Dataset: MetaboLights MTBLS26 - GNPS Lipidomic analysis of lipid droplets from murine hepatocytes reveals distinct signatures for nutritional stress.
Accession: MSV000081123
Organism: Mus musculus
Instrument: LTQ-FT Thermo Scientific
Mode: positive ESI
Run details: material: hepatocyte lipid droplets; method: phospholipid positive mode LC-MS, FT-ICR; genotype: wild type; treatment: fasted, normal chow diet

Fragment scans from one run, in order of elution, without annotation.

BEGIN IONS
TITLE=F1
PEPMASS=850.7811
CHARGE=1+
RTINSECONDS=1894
549.456 4
550.388 9
551.405 30
552.519 10
553.540 9
575.422 9
576.425 32
577.416 100
578.534 7
579.538 11
833.529 12
END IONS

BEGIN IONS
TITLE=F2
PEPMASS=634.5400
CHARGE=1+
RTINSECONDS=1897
313.320 2
337.385 11
349.382 3
491.146 2
599.521 26
616.272 2
617.430 100
END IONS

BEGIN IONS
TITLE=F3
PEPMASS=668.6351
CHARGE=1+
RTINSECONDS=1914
367.431 7
369.137 100
370.248 6
385.410 3
395.321 83
397.294 19
421.407 4
423.042 7
425.222 2
437.502 2
463.405 2
479.503 12
493.409 19
507.283 4
521.388 6
549.494 27
577.330 33
577.841 6
633.506 3
650.913 14
651.602 15
END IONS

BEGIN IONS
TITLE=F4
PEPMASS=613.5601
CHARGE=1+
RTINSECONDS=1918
282.186 11
283.140 7
313.243 36
314.359 17
339.301 50
340.292 33
341.218 25
342.070 18
355.185 24
356.131 62
357.135 84
358.089 100
369.271 10
370.320 11
466.509 16
468.331 12
480.319 13
494.161 24
578.581 82
579.694 15
595.838 23
596.447 32
END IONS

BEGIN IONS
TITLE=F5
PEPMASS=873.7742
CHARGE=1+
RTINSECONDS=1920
573.424 4
574.497 6
575.417 12
576.417 23
577.555 4
578.502 3
599.501 9
600.450 19
601.290 3
602.552 9
838.704 12
856.558 100
857.129 4
END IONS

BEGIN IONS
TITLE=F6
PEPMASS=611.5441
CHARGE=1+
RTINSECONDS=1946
221.205 6
222.004 2
268.055 9
281.202 8
282.110 7
313.324 14
337.326 4
338.322 2
339.382 3
354.984 73
356.004 100
368.999 2
372.053 7
396.865 3
542.768 3
543.455 2
576.544 29
593.805 3
594.401 14
END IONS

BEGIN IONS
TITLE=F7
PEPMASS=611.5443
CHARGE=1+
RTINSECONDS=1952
221.091 8
222.163 4
267.004 3
268.043 8
281.062 7
282.122 3
313.206 5
314.267 13
337.262 3
338.297 10
354.998 60
356.017 100
372.063 8
542.726 6
543.892 4
576.525 29
577.645 4
594.006 7
594.617 3
END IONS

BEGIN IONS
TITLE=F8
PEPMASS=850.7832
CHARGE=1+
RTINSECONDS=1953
550.450 3
551.437 25
552.406 9
553.505 12
575.372 6
576.410 24
577.443 100
578.479 7
579.462 7
833.517 12
END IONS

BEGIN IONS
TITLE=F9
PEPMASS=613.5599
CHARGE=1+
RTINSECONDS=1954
221.271 6
269.048 11
277.224 7
313.185 35
314.311 33
339.381 36
340.257 37
342.278 9
355.143 31
356.134 50
357.000 100
358.037 81
416.078 11
452.488 14
466.457 9
479.915 10
497.182 8
544.934 19
545.832 9
566.859 8
578.471 94
596.526 33
END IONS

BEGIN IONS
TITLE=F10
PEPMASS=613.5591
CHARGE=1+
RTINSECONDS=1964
268.098 7
277.227 5
284.041 4
313.366 27
323.273 5
339.369 9
340.284 25
342.213 5
355.118 30
355.986 56
357.057 100
358.112 71
432.140 4
438.417 6
440.493 5
451.282 8
480.010 6
544.827 12
566.775 4
578.415 50
595.571 10
596.269 32
END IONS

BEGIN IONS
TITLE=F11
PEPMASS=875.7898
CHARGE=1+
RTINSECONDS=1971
573.580 2
575.412 27
576.425 49
577.484 24
578.435 41
601.474 36
602.464 75
604.496 3
840.722 9
858.597 100
END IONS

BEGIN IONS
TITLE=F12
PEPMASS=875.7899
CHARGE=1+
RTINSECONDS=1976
575.447 28
576.420 53
577.484 22
578.507 46
601.466 45
602.438 89
603.449 2
604.501 7
840.599 14
857.579 3
858.603 100
END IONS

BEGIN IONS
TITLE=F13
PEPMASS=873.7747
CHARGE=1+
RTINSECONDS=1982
573.585 5
574.498 10
575.503 12
576.503 19
578.555 3
599.431 10
600.511 25
601.457 3
602.597 5
838.793 8
856.618 100
857.199 2
END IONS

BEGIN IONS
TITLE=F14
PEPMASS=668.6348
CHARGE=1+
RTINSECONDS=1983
153.036 2
256.321 2
341.323 4
355.088 4
367.220 2
369.272 93
370.377 6
371.427 4
394.271 4
395.301 100
397.345 26
423.221 8
467.222 2
479.432 24
493.301 15
507.039 3
525.038 3
549.387 28
577.568 15
633.299 8
650.919 19
651.531 20
END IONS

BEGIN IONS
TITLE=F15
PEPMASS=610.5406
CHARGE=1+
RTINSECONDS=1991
221.174 7
263.269 3
266.850 9
281.148 9
311.342 5
313.331 44
337.258 20
339.227 3
355.015 100
356.000 2
371.038 7
575.508 46
592.514 5
593.430 21
END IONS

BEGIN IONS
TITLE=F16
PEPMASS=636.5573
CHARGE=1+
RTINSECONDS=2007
337.254 16
339.258 14
475.651 2
601.473 100
619.403 72
END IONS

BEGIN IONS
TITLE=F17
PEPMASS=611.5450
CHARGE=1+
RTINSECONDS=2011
221.126 10
267.008 12
268.169 3
281.155 8
282.151 7
313.327 9
314.352 12
337.207 4
338.320 4
340.354 3
354.965 75
356.008 100
371.097 6
372.107 6
576.435 31
577.508 3
593.583 4
594.252 18
END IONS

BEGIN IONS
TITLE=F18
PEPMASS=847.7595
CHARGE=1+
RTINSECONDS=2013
263.121 2
547.494 9
548.417 35
549.437 41
550.453 57
552.559 8
573.425 41
574.412 100
575.413 44
576.415 80
577.528 6
578.401 17
601.520 13
602.375 25
660.800 2
812.780 8
830.553 99
END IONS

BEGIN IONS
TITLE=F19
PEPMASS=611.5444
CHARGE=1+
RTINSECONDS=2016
221.144 5
222.186 6
267.082 7
268.057 8
281.063 9
282.107 8
313.279 16
314.286 14
338.400 7
354.985 88
355.977 100
371.069 3
371.770 3
543.594 4
576.582 29
577.988 6
594.555 11
END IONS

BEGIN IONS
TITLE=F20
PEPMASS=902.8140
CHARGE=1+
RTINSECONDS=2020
575.582 4
601.561 20
602.492 29
603.460 100
604.443 10
605.533 12
629.636 7
867.687 5
885.573 47
END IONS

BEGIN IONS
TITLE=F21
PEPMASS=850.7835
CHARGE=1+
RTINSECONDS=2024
549.531 3
550.490 5
551.409 31
552.516 9
553.517 9
575.463 9
576.466 32
577.422 100
578.508 5
579.608 6
833.594 9
END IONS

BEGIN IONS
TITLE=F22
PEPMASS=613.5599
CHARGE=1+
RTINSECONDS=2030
239.182 5
267.003 13
281.898 10
313.176 36
314.265 29
316.367 6
339.153 9
340.350 11
342.315 6
355.094 21
356.095 67
357.064 73
357.948 100
373.097 13
373.955 5
438.411 5
494.284 13
544.523 10
545.064 13
546.005 8
578.418 59
596.178 30
END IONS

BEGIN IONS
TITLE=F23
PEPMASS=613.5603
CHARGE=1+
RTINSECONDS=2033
267.099 8
277.316 6
282.107 15
313.312 43
314.230 31
339.381 16
340.331 57
341.336 31
342.100 10
355.068 19
356.083 35
357.003 62
358.030 100
371.972 6
373.001 13
374.047 7
452.317 14
466.405 7
494.495 16
578.564 90
595.415 51
596.395 34
END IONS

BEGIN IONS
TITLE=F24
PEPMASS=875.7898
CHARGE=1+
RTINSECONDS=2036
575.454 30
576.434 48
577.468 26
578.416 39
601.460 35
602.436 72
603.373 2
604.413 6
840.793 13
857.774 7
858.623 100
END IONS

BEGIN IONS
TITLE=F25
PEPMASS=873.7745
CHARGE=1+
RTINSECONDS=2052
573.511 3
574.717 4
575.384 9
576.533 16
577.736 4
578.659 3
599.403 8
600.477 23
602.507 9
838.692 6
856.589 100
857.126 6
END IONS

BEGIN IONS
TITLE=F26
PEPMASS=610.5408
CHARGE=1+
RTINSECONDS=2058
221.183 4
266.995 7
281.117 9
311.234 3
313.177 39
337.313 25
339.356 3
355.005 100
370.923 7
575.531 31
593.231 18
END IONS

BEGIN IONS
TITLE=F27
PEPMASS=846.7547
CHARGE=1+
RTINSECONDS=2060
313.195 3
547.363 23
548.879 4
549.416 59
551.507 4
573.406 100
574.936 6
575.481 74
577.546 8
601.447 28
811.745 11
829.557 63
END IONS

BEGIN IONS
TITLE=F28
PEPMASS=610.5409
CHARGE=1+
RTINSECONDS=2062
221.144 6
267.024 4
280.999 8
311.114 3
313.192 36
337.320 18
354.979 100
370.911 6
575.382 43
592.518 5
593.416 10
END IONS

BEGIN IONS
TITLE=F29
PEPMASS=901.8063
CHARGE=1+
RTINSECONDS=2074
339.257 2
601.418 59
602.448 100
603.460 26
604.575 41
606.634 2
627.740 5
662.463 3
866.746 7
884.560 100
885.113 7
END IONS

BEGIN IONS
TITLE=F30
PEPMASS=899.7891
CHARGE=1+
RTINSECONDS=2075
577.553 3
578.598 3
599.434 18
600.565 28
601.503 14
602.449 25
864.768 10
882.643 100
883.182 3
END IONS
